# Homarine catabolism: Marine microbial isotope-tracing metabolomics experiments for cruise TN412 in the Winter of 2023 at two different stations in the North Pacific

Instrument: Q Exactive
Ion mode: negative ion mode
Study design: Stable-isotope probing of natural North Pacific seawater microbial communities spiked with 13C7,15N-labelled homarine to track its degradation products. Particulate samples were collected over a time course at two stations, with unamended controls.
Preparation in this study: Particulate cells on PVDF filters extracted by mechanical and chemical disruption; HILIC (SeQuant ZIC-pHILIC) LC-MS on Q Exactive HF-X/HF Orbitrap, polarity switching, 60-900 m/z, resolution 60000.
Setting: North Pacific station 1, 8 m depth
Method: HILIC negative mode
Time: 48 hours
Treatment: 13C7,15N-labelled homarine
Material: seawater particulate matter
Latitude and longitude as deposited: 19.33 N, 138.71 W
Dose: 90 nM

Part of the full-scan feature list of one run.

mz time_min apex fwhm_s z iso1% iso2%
82.953 0.08 1.3e7 3 - - -
83.024 0.08 6.2e6 3 - - -
84.950 0.08 4.6e6 4 - - -
122.035 0.08 3.1e6 4 - - -
98.024 0.08 2.5e6 3 - - -
107.035 0.08 2.3e6 4 - - -
136.051 0.08 2.1e6 4 - - -
86.024 0.08 1.9e6 3 - - -
96.008 0.08 1.5e6 4 - - -
75.008 0.08 1.4e6 3 - - -
108.020 0.08 1.4e6 4 - - -
72.992 0.08 1.0e6 4 - - -
80.964 0.08 9.6e5 14 - - -
145.051 0.08 9.3e5 5 - - -
140.046 0.08 6.9e5 5 - - -
94.029 0.08 6.0e5 4 - - -
131.035 0.08 5.1e5 4 - - -
72.008 0.08 4.6e5 4 - - -
84.019 0.08 3.4e5 6 - - -
61.987 0.10 1.4e7 18 - - -
66.009 0.10 8.5e6 4 - - -
94.992 0.10 7.3e6 5 - - -
96.959 0.10 2.6e6 4 - - -
94.980 0.10 2.5e6 4 - - -
116.928 0.10 1.7e6 6 - - -
85.999 0.10 6.6e5 4 - - -
228.932 0.10 5.4e5 10 - - -
73.016 0.11 1.3e7 6 - - -
74.024 0.11 1.4e6 7 - - -
78.918 0.11 5.8e5 6 - - -
88.039 0.13 1.8e7 5 1 3 -
135.944 0.13 1.6e6 5 - - -
85.028 0.13 7.8e5 7 - - -
137.940 0.13 5.6e5 5 - - -
122.967 0.14 9.1e5 21 - - -
116.959 0.16 5.1e5 30 - - -
138.941 0.16 4.6e5 21 - - -
204.913 0.17 8.0e5 24 - - -
255.233 0.17 5.8e5 433 - - -
220.887 0.17 3.2e5 23 - - -
